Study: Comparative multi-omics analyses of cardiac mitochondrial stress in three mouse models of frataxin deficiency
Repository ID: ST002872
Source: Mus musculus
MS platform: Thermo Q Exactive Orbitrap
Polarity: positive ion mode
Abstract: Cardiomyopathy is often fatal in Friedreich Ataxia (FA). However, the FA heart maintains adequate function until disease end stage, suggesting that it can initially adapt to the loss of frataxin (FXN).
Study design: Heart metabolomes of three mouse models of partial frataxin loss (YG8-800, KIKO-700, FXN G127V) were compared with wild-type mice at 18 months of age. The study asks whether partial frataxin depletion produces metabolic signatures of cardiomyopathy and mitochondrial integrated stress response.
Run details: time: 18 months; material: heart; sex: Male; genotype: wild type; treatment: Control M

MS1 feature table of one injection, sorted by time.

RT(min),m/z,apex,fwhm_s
12.97,330.073,9.7e4,35
12.97,199.108,4.3e4,246
12.97,114.062,3.3e4,210
12.97,279.159,3.1e4,52
13.04,438.855,8.0e4,31
13.06,452.844,7.6e4,32
13.06,297.917,3.4e4,19
13.06,458.847,2.9e4,14
13.08,240.925,1.5e5,38
13.08,427.095,1.5e5,14
13.08,370.052,8.0e4,36
13.08,300.984,7.0e4,58
13.08,263.028,5.9e4,38
13.08,360.140,3.4e4,17
13.08,449.077,3.3e4,9
13.10,379.916,4.6e4,29
13.10,243.074,4.2e4,36
13.12,316.961,1.1e5,78
13.12,460.837,8.3e4,22
13.12,360.884,5.9e4,21
13.12,380.858,5.6e4,24
13.12,275.935,3.7e4,79
13.12,148.004,3.3e4,32
13.12,458.862,3.0e4,19
13.12,158.922,2.9e4,31
13.14,142.948,3.2e5,41
13.14,688.138,8.4e4,13
13.14,395.894,5.6e4,24
13.16,262.907,1.9e5,26
13.16,183.975,1.4e5,40
13.16,382.866,3.8e4,21
13.16,474.825,3.4e4,18
13.16,373.322,2.8e4,282
13.19,160.076,1.0e5,106
13.19,354.941,3.7e4,13
13.19,316.985,3.3e4,17
13.21,296.001,5.3e4,15
13.21,390.911,3.2e4,13
13.21,452.918,2.8e4,9
13.21,333.961,2.8e4,8
13.23,311.979,7.1e4,17
13.23,390.985,4.1e4,14
13.23,114.063,3.0e4,59
13.25,506.006,7.3e4,13
13.25,255.029,6.8e4,15
13.25,148.080,5.7e4,33
13.25,177.102,5.3e4,105
13.25,204.148,3.6e4,20
13.25,260.034,3.5e4,14
13.25,122.078,3.4e4,128
13.25,114.070,3.3e4,15
13.25,132.082,3.2e4,37
13.25,123.060,3.0e4,24
13.25,136.067,2.7e4,33
13.27,375.224,3.6e4,13
13.29,178.993,8.6e4,17
13.29,293.008,3.7e4,10
13.31,152.057,3.5e5,17
13.31,727.123,4.7e4,11
13.31,214.029,4.4e4,17
13.31,140.107,2.7e4,65
13.33,147.113,2.3e5,19
13.33,366.096,6.1e4,13
13.33,194.102,3.5e4,55
13.35,258.110,4.1e4,50
13.35,567.062,3.8e4,15
13.35,200.092,3.6e4,339
13.35,930.120,3.0e4,6
13.38,422.036,3.4e5,17
13.38,624.095,1.1e5,12
13.38,646.078,8.2e4,12
13.38,611.026,4.8e4,19
13.38,617.101,4.7e4,24
13.38,849.074,4.6e4,10
13.38,827.093,3.2e4,8
13.38,207.124,3.0e4,265
13.40,589.045,1.8e5,18
13.40,416.373,6.7e4,179
13.40,284.053,5.7e4,13
13.40,665.040,5.4e4,15
13.40,260.053,5.4e4,13
13.40,389.095,4.9e4,13
13.40,173.071,4.0e4,134
13.40,182.093,3.2e4,326
13.42,127.039,3.4e5,15
13.42,207.005,1.2e5,15
13.42,140.011,1.1e5,19
13.42,266.042,3.8e4,14
13.42,565.031,3.3e4,10
13.44,255.097,2.3e5,44
13.44,521.067,1.4e5,12
13.44,543.049,7.8e4,12
13.44,538.084,7.6e4,14
13.44,359.085,6.4e4,17
13.44,284.197,4.6e4,55
13.44,114.070,2.9e4,13
13.46,103.087,1.2e5,377
13.46,402.978,1.1e5,17
13.46,98.984,6.4e4,17
13.46,494.938,3.0e4,13
13.46,578.926,2.9e4,9
13.48,305.001,1.2e5,19
13.51,424.960,3.0e4,18
13.51,123.052,2.8e4,23
13.51,600.908,2.7e4,9
13.53,745.086,5.2e4,17
13.55,123.051,3.2e4,323
13.55,128.046,2.9e4,137
13.55,160.061,2.7e4,39
13.57,185.129,2.7e5,17
13.57,214.647,5.9e4,14
13.57,426.992,3.3e4,26
13.57,766.065,3.2e4,7
13.59,744.083,1.7e5,17
13.59,218.984,1.0e5,72
13.59,460.837,3.7e4,14
13.59,222.112,2.9e4,60
13.61,279.005,5.6e4,123
13.61,566.079,4.1e4,13
13.64,277.201,3.3e4,305
13.64,320.109,3.1e4,9
13.66,164.930,8.1e4,19
13.66,190.098,6.8e4,79
13.66,209.129,6.8e4,25
13.66,201.123,4.7e4,347
13.66,252.993,4.5e4,12
13.66,395.894,3.0e4,18
13.68,529.987,8.8e4,13
13.68,260.011,8.8e4,68
13.68,297.917,6.2e4,22
13.68,362.063,5.9e4,14
13.68,379.916,3.1e4,14
13.68,183.113,2.9e4,151
13.70,340.081,2.8e5,18
13.70,285.069,3.2e4,9
13.70,357.273,3.1e4,15
13.70,123.060,3.0e4,14
13.72,263.087,1.3e5,14
13.74,290.098,7.8e4,19
13.74,144.138,6.9e4,40
13.74,294.228,6.6e4,360
13.74,570.999,4.9e4,39
13.74,228.171,4.3e4,25
13.74,176.038,4.0e4,14
13.74,120.102,3.9e4,231
13.74,274.014,3.4e4,14
13.77,148.080,3.8e4,26
13.77,309.227,3.4e4,297
13.77,189.149,3.3e4,19
13.77,288.048,2.8e4,19
13.81,190.157,7.4e4,19
13.81,394.091,2.7e4,12
13.83,298.187,3.5e5,15
13.83,636.145,2.2e5,18
13.83,205.155,1.4e5,21
13.83,215.223,4.9e4,19
13.83,207.077,3.3e4,243
13.83,733.105,2.9e4,15
13.83,686.201,2.7e4,15
13.85,249.072,8.5e4,15
13.85,309.166,3.9e4,32
13.87,307.083,3.1e5,12
13.87,637.116,9.2e4,14
13.87,749.083,7.4e4,19
13.87,404.175,4.8e4,19
13.87,83.063,3.1e4,10
13.89,175.144,2.0e5,16
13.89,158.165,1.5e5,39
13.89,657.124,1.2e5,21
13.89,651.106,9.4e4,15
13.89,637.140,8.5e4,18
13.89,735.094,6.9e4,15
13.89,299.191,5.7e4,15
13.89,146.165,5.3e4,19
13.89,310.087,3.8e4,9
13.89,175.119,3.4e4,18
13.89,70.570,3.3e4,15
13.89,192.050,3.1e4,15
13.89,833.071,3.0e4,13
13.89,164.107,2.9e4,228
13.91,291.702,7.1e4,87
13.94,178.123,4.3e4,353
13.96,157.170,7.2e4,58
13.98,227.223,7.9e4,65
13.98,556.138,6.3e4,14
13.98,300.984,3.5e4,32
14.02,195.032,5.0e4,85
14.02,270.148,3.4e4,157
14.02,122.086,2.9e4,48
14.04,604.105,6.2e4,14
14.04,133.076,3.8e4,187
14.07,262.907,8.1e4,32
14.07,218.154,3.1e4,323
14.09,238.038,6.0e4,15
14.09,373.912,2.8e4,26
14.11,259.961,6.2e4,36
14.11,444.032,4.6e4,17
14.13,288.228,5.7e4,20
14.13,277.103,5.1e4,15
14.15,590.090,4.8e4,16
